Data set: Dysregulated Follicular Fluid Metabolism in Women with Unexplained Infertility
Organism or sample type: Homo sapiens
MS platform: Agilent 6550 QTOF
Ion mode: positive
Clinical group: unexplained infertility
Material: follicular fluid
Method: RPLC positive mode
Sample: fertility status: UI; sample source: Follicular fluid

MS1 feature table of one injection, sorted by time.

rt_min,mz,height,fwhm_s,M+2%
6.85,318.2970,7.8e3,32,-
6.85,373.1259,6.2e3,41,-
6.85,214.2515,5.9e3,37,-
6.85,167.0827,5.7e3,41,-
6.85,430.3207,5.6e3,28,-
6.85,347.1245,3.9e3,25,-
6.85,355.2476,3.6e3,22,-
6.85,375.2569,3.1e3,34,-
6.85,106.0729,2.9e3,38,-
6.90,151.0956,1.8e4,31,-
6.90,535.0312,1.7e4,19,-
6.90,153.1365,1.3e4,12,-
6.90,362.3006,9.9e3,68,-
6.90,233.1881,8.9e3,100,-
6.90,283.2266,8.4e3,44,-
6.90,329.2465,8.3e3,24,-
6.90,141.0685,8.1e3,150,-
6.90,265.2138,8.1e3,119,-
6.90,171.1153,6.1e3,103,-
6.90,360.2165,5.2e3,13,-
6.90,165.0686,5.1e3,123,-
6.90,223.1326,4.7e3,22,-
6.90,288.2877,4.2e3,34,-
6.90,179.0830,3.8e3,55,-
6.90,197.1520,3.6e3,37,-
6.90,518.3085,2.9e3,18,-
6.90,424.3196,2.7e3,35,-
6.90,229.1934,2.6e3,55,-
6.95,281.2219,1.7e4,28,-
6.95,636.4112,1.2e4,12,-
6.95,133.0848,9.9e3,37,-
6.95,245.1879,6.6e3,137,-
6.95,119.0486,6.2e3,100,-
6.95,213.1620,4.5e3,123,-
6.95,596.3596,4.4e3,12,-
6.95,255.1718,4.1e3,66,-
6.95,241.1569,4.1e3,59,-
6.95,169.1000,4.0e3,59,-
6.95,227.1768,3.9e3,72,-
6.95,116.1063,2.8e3,42,-
6.95,469.2887,2.5e3,12,-
7.01,255.2090,1.2e4,100,-
7.01,145.1001,1.1e4,150,-
7.01,273.2184,9.7e3,100,-
7.01,173.1310,8.1e3,150,-
7.01,215.1776,7.3e3,93,-
7.01,186.2200,6.3e3,32,-
7.01,201.1622,6.1e3,96,-
7.01,187.1464,5.5e3,159,-
7.01,276.2013,5.1e3,103,-
7.01,185.1998,5.1e3,12,-
7.01,142.0762,3.9e3,69,-
7.01,152.0634,3.7e3,106,-
7.01,211.1456,2.9e3,42,-
7.01,197.1303,2.7e3,42,-
7.06,239.1768,7.9e3,52,-
7.06,414.2356,7.7e3,38,-
7.06,457.2233,7.2e3,42,-
7.06,395.2430,5.5e3,81,-
7.06,345.2013,5.3e3,69,-
7.06,157.0999,5.2e3,141,-
7.06,129.0679,5.2e3,134,-
7.06,183.1145,3.5e3,32,-
7.06,359.2168,2.5e3,12,-
7.10,369.1806,6.5e3,35,-
7.10,436.2658,6.4e3,35,-
7.10,473.3181,5.7e3,52,-
7.10,419.2393,5.3e3,42,-
7.10,199.1461,4.7e3,127,-
7.10,402.2262,4.3e3,62,-
7.10,155.0841,4.3e3,109,-
7.10,393.2210,3.9e3,79,-
7.10,360.2096,3.7e3,12,-
7.10,441.2442,3.6e3,21,-
7.10,369.2234,3.5e3,62,-
7.10,297.1316,3.1e3,24,-
7.10,237.1107,3.1e3,58,-
7.10,377.1926,2.5e3,32,-
7.17,153.0542,1.6e4,37,-
7.17,335.2170,1.5e4,58,-
7.17,635.3802,1.4e4,12,-
7.17,188.1425,1.2e4,16,-
7.17,285.1650,6.1e3,12,-
7.17,287.1597,5.3e3,28,-
7.17,195.1192,5.3e3,103,-
7.17,353.1982,4.1e3,22,-
7.17,397.2423,3.7e3,16,-
7.17,558.2876,2.6e3,23,-
7.17,256.2128,2.5e3,19,-
7.21,425.2833,1.8e4,30,-
7.21,367.2431,1.6e4,68,-
7.21,139.0383,9.9e3,37,-
7.21,392.2754,9.2e3,70,-
7.21,464.2944,4.0e3,26,-
7.21,363.1092,3.6e3,23,-
7.21,374.1801,2.6e3,19,-
7.21,474.3082,2.6e3,27,-
7.26,448.3579,1.6e4,30,-
7.26,420.3278,1.5e4,30,-
7.26,269.2063,8.9e3,66,-
7.26,388.2466,7.1e3,40,-
7.26,317.1133,6.4e3,39,-
7.26,410.2868,3.6e3,86,-
7.26,454.3090,2.8e3,43,-
7.26,423.2323,2.4e3,35,-
7.32,343.1461,1.7e4,26,-
7.32,156.1374,1.3e4,33,-
7.32,412.2998,9.8e3,84,-
7.32,372.1635,6.9e3,30,-
7.32,312.1574,4.8e3,55,-
7.32,382.2202,4.0e3,14,-
7.32,185.0649,3.5e3,96,-
7.32,411.2301,3.3e3,75,-
7.32,434.3407,3.2e3,25,-
7.32,327.0774,3.2e3,20,-
7.32,356.1323,2.7e3,13,-
7.38,310.2035,1.2e4,27,-
7.38,262.1787,1.2e4,24,-
7.38,163.0741,1.1e4,44,-
7.38,480.2939,1.0e4,33,-
7.38,463.2664,9.9e3,33,-
7.38,485.2484,7.7e3,34,-
7.38,508.3203,6.4e3,40,-
7.38,607.2606,3.1e3,27,-
7.38,300.2875,2.5e3,14,-
7.43,365.1344,1.1e4,48,-
7.43,241.1943,3.8e3,110,-
7.43,733.4594,3.7e3,21,-
7.43,105.0328,3.3e3,24,-
7.43,348.2242,3.0e3,30,-
7.43,191.0137,2.6e3,40,-
7.50,512.3303,1.2e4,41,-
7.50,317.2077,1.1e4,62,-
7.50,388.2085,9.2e3,41,-
7.50,371.2379,7.5e3,41,-
7.50,127.0231,6.6e3,171,-
7.50,404.2342,4.0e3,14,-
7.50,444.2886,2.6e3,18,-
7.56,340.1377,1.7e4,21,-
7.56,203.1781,1.1e4,38,-
7.56,221.1884,1.0e4,44,-
7.56,359.2779,9.4e3,14,-
7.56,471.3049,8.5e3,44,-
7.56,374.2859,8.1e3,143,-
7.56,353.2282,7.1e3,83,-
7.56,464.3612,7.0e3,33,-
7.56,492.3816,5.4e3,24,-
7.56,498.3211,4.5e3,62,-
7.56,336.3076,4.2e3,27,-
7.56,462.2961,3.9e3,37,-
7.56,425.2495,3.8e3,27,-
7.56,330.2098,3.2e3,55,-
7.56,399.1906,3.2e3,31,-
7.61,524.3179,1.7e4,34,-
7.61,148.1117,1.0e4,16,-
7.61,444.2567,7.8e3,51,-
7.61,383.2355,3.8e3,75,-
7.61,332.2754,3.6e3,35,-
7.61,494.3805,3.5e3,27,-
7.61,332.9438,3.5e3,20,-
7.61,373.2705,3.3e3,64,-
7.61,239.1466,2.9e3,23,-
7.67,507.2917,1.8e4,34,-
7.67,338.2285,1.3e4,39,-
7.67,293.1750,1.1e4,35,-
7.67,257.1881,9.4e3,115,-
7.67,529.2734,8.4e3,31,-
7.67,552.3458,7.8e3,24,-
7.67,330.9462,7.2e3,41,-
7.67,355.2461,5.8e3,55,-
7.67,453.2920,5.2e3,91,-
7.67,223.0946,4.6e3,66,-
7.67,383.2052,4.4e3,31,-
7.67,437.2471,3.7e3,57,-
7.67,476.2626,3.0e3,49,-
7.67,392.3321,3.0e3,38,-
7.72,364.1341,1.5e4,52,-
7.72,340.2818,1.4e4,75,-
7.72,335.2761,9.5e3,31,-
7.72,315.1564,7.8e3,24,-
7.72,513.3335,6.6e3,41,-
7.72,373.2351,6.4e3,80,-
7.72,460.3217,6.0e3,78,-
7.72,508.3789,5.2e3,31,-
7.72,150.1272,5.1e3,14,-
7.72,452.3147,4.9e3,27,-
7.72,480.3489,4.7e3,31,-
7.72,385.2419,4.4e3,17,-
7.72,536.4088,3.2e3,14,-
7.72,267.1726,3.1e3,59,-
7.72,205.1573,2.9e3,14,-
7.77,255.0820,1.1e4,39,-
7.77,198.1841,9.0e3,31,-
7.77,247.2037,7.9e3,113,-
7.77,448.3197,6.8e3,52,-
7.77,406.2767,6.8e3,28,-
7.77,346.2898,6.6e3,37,-
7.77,457.2743,6.4e3,35,-
7.77,397.2526,4.9e3,52,-
7.77,436.3570,3.5e3,27,-
